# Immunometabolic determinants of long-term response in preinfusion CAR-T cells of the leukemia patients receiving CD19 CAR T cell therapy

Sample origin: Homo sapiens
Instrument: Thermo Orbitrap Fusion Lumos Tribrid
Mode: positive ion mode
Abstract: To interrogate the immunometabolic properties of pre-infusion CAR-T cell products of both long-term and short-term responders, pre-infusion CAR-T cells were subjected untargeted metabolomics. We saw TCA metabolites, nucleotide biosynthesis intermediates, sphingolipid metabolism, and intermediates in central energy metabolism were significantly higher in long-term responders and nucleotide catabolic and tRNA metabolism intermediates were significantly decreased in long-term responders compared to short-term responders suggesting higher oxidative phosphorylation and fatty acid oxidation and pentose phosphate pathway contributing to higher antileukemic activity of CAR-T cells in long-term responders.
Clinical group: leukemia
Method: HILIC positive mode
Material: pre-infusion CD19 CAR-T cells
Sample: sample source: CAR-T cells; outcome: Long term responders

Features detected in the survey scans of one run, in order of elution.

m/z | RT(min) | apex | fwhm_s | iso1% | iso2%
480.345 | 4.82 | 1.3e5 | 5 | 25 | -
88.112 | 4.85 | 1.3e5 | 5 | - | -
111.092 | 4.86 | 4.2e5 | 7 | - | -
178.123 | 4.86 | 1.4e5 | 30 | - | -
522.355 | 4.87 | 5.5e5 | 3 | 29 | -
466.329 | 4.87 | 2.4e5 | 4 | - | -
520.339 | 4.88 | 1.5e5 | 6 | - | -
81.045 | 4.90 | 3.7e5 | 49 | - | -
422.196 | 4.90 | 2.0e5 | 16 | 21 | -
438.298 | 4.90 | 1.8e5 | 3 | - | -
653.550 | 4.90 | 1.7e5 | 4 | 35 | -
395.196 | 4.90 | 1.3e5 | 15 | - | -
625.519 | 4.91 | 1.0e6 | 3 | 42 | -
101.071 | 4.91 | 4.1e5 | 12 | - | -
115.123 | 4.91 | 3.4e5 | 12 | - | -
178.285 | 4.91 | 2.4e5 | 4 | - | -
482.361 | 4.91 | 2.0e5 | 3 | 36 | -
216.028 | 4.91 | 1.8e5 | 25 | - | -
651.534 | 4.91 | 1.2e5 | 4 | 46 | -
83.060 | 4.92 | 6.5e5 | 9 | - | -
111.092 | 4.92 | 4.8e5 | 6 | - | -
178.283 | 4.92 | 1.7e5 | 3 | - | -
152.047 | 4.92 | 1.7e5 | 30 | - | -
599.503 | 4.94 | 1.5e5 | 9 | 50 | -
788.543 | 4.94 | 1.2e5 | 6 | 51 | -
603.535 | 4.95 | 1.8e5 | 7 | 50 | -
182.165 | 4.95 | 1.6e5 | 7 | - | -
790.558 | 4.95 | 1.5e5 | 10 | 52 | -
482.324 | 4.97 | 2.7e5 | 4 | 26 | -
101.107 | 4.98 | 3.8e5 | 9 | - | -
124.087 | 4.98 | 3.1e5 | 2 | - | -
146.154 | 4.98 | 2.8e5 | 22 | - | -
210.160 | 4.98 | 1.5e5 | 10 | - | -
367.094 | 4.98 | 1.1e5 | 18 | - | -
196.004 | 4.99 | 3.6e5 | 25 | - | -
310.115 | 4.99 | 1.4e5 | 114 | - | -
392.246 | 5.00 | 2.3e5 | 42 | - | -
454.293 | 5.00 | 1.3e5 | 4 | - | -
98.071 | 5.02 | 1.3e6 | 2 | - | -
154.977 | 5.02 | 5.7e5 | 24 | - | -
300.278 | 5.02 | 2.8e5 | 4 | 44 | -
165.051 | 5.02 | 2.3e5 | 19 | - | -
127.087 | 5.03 | 4.4e5 | 6 | - | -
666.434 | 5.03 | 3.0e5 | 4 | 38 | 11
130.159 | 5.04 | 1.1e6 | 11 | - | -
200.997 | 5.04 | 8.0e5 | 23 | - | -
158.012 | 5.04 | 4.6e5 | 18 | - | -
200.023 | 5.04 | 2.5e5 | 17 | - | -
196.145 | 5.04 | 1.5e5 | 7 | - | -
146.165 | 5.04 | 1.1e5 | 12 | - | -
122.096 | 5.05 | 8.3e5 | 13 | - | -
83.060 | 5.05 | 6.6e5 | 8 | - | -
95.060 | 5.05 | 2.8e5 | 39 | - | -
201.976 | 5.05 | 1.5e5 | 11 | - | -
267.207 | 5.05 | 1.2e5 | 15 | - | -
202.994 | 5.05 | 1.1e5 | 19 | - | -
158.154 | 5.06 | 1.0e6 | 7 | 10 | -
262.191 | 5.06 | 1.4e5 | 14 | - | -
177.139 | 5.06 | 1.1e5 | 20 | - | -
159.113 | 5.07 | 9.4e5 | 94 | - | -
98.071 | 5.07 | 7.7e5 | 3 | - | -
128.118 | 5.07 | 6.0e5 | 5 | - | -
157.975 | 5.07 | 3.7e5 | 18 | - | -
99.092 | 5.07 | 2.1e5 | 7 | - | -
214.988 | 5.07 | 1.5e5 | 14 | - | -
184.003 | 5.08 | 2.2e5 | 12 | - | -
122.081 | 5.09 | 3.3e5 | 11 | - | -
228.020 | 5.10 | 6.1e5 | 15 | - | -
144.113 | 5.10 | 5.5e5 | 5 | - | -
127.087 | 5.10 | 4.3e5 | 50 | 7 | -
96.044 | 5.10 | 3.2e5 | 43 | - | -
143.118 | 5.10 | 2.6e5 | 17 | - | -
120.081 | 5.10 | 2.4e5 | 10 | - | -
359.125 | 5.10 | 2.3e5 | 10 | - | -
106.086 | 5.10 | 1.5e5 | 20 | - | -
200.005 | 5.10 | 1.5e5 | 15 | - | -
159.970 | 5.10 | 1.4e5 | 19 | - | -
175.985 | 5.10 | 1.3e5 | 21 | - | -
324.184 | 5.10 | 1.3e5 | 25 | - | -
253.021 | 5.10 | 1.1e5 | 16 | - | -
186.993 | 5.10 | 1.0e5 | 17 | - | -
71.060 | 5.11 | 2.7e5 | 3 | - | -
247.108 | 5.11 | 2.5e5 | 6 | 13 | -
130.065 | 5.11 | 1.9e5 | 5 | - | -
187.063 | 5.11 | 1.5e5 | 4 | - | -
115.087 | 5.12 | 1.0e6 | 25 | - | -
165.139 | 5.12 | 1.1e5 | 4 | - | -
116.107 | 5.12 | 1.0e5 | 10 | - | -
137.046 | 5.13 | 9.4e5 | 2 | - | -
152.071 | 5.13 | 2.8e5 | 20 | - | -
100.087 | 5.13 | 1.3e5 | 21 | - | -
87.092 | 5.14 | 6.6e5 | 20 | 5 | -
182.165 | 5.14 | 2.0e5 | 4 | - | -
241.204 | 5.14 | 1.0e5 | 4 | - | -
129.102 | 5.15 | 7.5e5 | 38 | 8 | -
156.984 | 5.15 | 1.9e5 | 5 | - | -
291.070 | 5.15 | 1.6e5 | 3 | - | -
435.179 | 5.15 | 1.2e5 | 29 | - | -
261.078 | 5.15 | 1.2e5 | 10 | - | -
197.128 | 5.15 | 1.2e5 | 11 | - | -
